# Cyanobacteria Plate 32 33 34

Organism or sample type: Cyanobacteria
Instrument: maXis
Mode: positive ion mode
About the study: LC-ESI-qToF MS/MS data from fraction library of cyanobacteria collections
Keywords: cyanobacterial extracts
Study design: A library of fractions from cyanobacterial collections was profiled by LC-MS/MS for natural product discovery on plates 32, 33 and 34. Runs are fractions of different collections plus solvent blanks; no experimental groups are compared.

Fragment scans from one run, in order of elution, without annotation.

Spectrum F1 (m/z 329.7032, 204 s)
strong (>30%): 188.0534 196.1335 205.0801 214.1424 327.2277
medium (5-30%): 100.1118 114.0899 128.1072 132.1025 150.1201 156.0996 168.1377 186.1491 189.0531 197.1307 206.0813 207.1354 210.1496 216.1442 299.2325 315.1974 323.2313 329.7032
weak (<5%): 190.0507 211.1495 215.1525 227.1696 228.1745 289.1585

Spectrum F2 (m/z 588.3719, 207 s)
strong (>30%): 114.0913 142.0863 227.1757
medium (5-30%): 134.0966 184.0722 228.1743 365.1812 588.3716
weak (<5%): 104.1072 115.0933 143.0894 162.0957 213.1171 568.3381 586.2706

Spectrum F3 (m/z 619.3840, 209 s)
strong (>30%): 413.9777 415.9664 455.9851 475.9932 477.9871 540.0050 558.0156 560.3073
medium (5-30%): 100.1109 101.1130 104.1075 168.1357 196.1378 206.9742 212.9151 255.2036 267.9393 287.9418 290.9266 292.9208 311.9451 329.9565 331.9514 332.9400 351.9607 353.9542 371.9673 373.9669 393.9711 411.9691 414.9623 478.9872 541.0040 561.3165 603.3125 616.3755

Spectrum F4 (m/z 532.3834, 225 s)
strong (>30%): 236.1496 290.1604 514.3718 532.3827
medium (5-30%): 100.1149 102.0582 116.1074 130.0857 144.1023 160.0963 211.2058 212.2109 217.1317 234.1358 237.1540 272.1493 285.2426 291.1599 303.2500 304.1746 314.1923 318.1909 332.2079 333.2087 346.2240 347.2270 360.2350 418.2785 430.2793 431.2835 444.2963 449.2908 496.3603 498.3780 499.3814 515.3757

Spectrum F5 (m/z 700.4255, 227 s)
strong (>30%): 700.4252
medium (5-30%): 105.0715 106.0767 121.0646 133.0856 147.0807 149.0959 177.1124 195.1142 223.1114 683.3926 684.4028 685.4007
weak (<5%): 173.1017 183.0895 269.1509

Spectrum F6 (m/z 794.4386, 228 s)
strong (>30%): 794.4337
medium (5-30%): 184.0729 599.4546 790.4807

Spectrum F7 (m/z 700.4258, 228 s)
strong (>30%): 700.4236
medium (5-30%): 105.0683 121.0646 131.0861 133.0884 147.0799 177.1123 184.0749 225.1266 226.1296 266.1618 269.1551 353.2192 437.1959 489.2769 683.3972 684.4031 685.4180
weak (<5%): 178.1140 219.1217

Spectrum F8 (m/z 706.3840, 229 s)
strong (>30%): 706.3882
medium (5-30%): 184.0711 345.2336 553.2308 571.2400 609.1907 631.2516 704.4157

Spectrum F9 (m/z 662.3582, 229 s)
strong (>30%): 662.3595
medium (5-30%): 559.2520

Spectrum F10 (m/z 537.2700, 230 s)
strong (>30%): 311.2554 537.2701
medium (5-30%): 230.9925 312.2569
weak (<5%): 133.0349 146.9730 236.1489 237.1537 249.0022 432.3012 500.3762 517.3958 520.3533 534.3837 535.3726

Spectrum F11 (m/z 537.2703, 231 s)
strong (>30%): 311.2551 537.2690
medium (5-30%): 184.0751 230.9937 289.2711 312.2575
weak (<5%): 149.0201 199.1314 347.2607 353.2648 354.2670 449.2920 520.3755 534.3791

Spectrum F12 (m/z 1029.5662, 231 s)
strong (>30%): 289.2742
medium (5-30%): 290.2759 515.2872 516.2910
weak (<5%): 93.0532 197.2248 271.2630 291.2828 517.2842
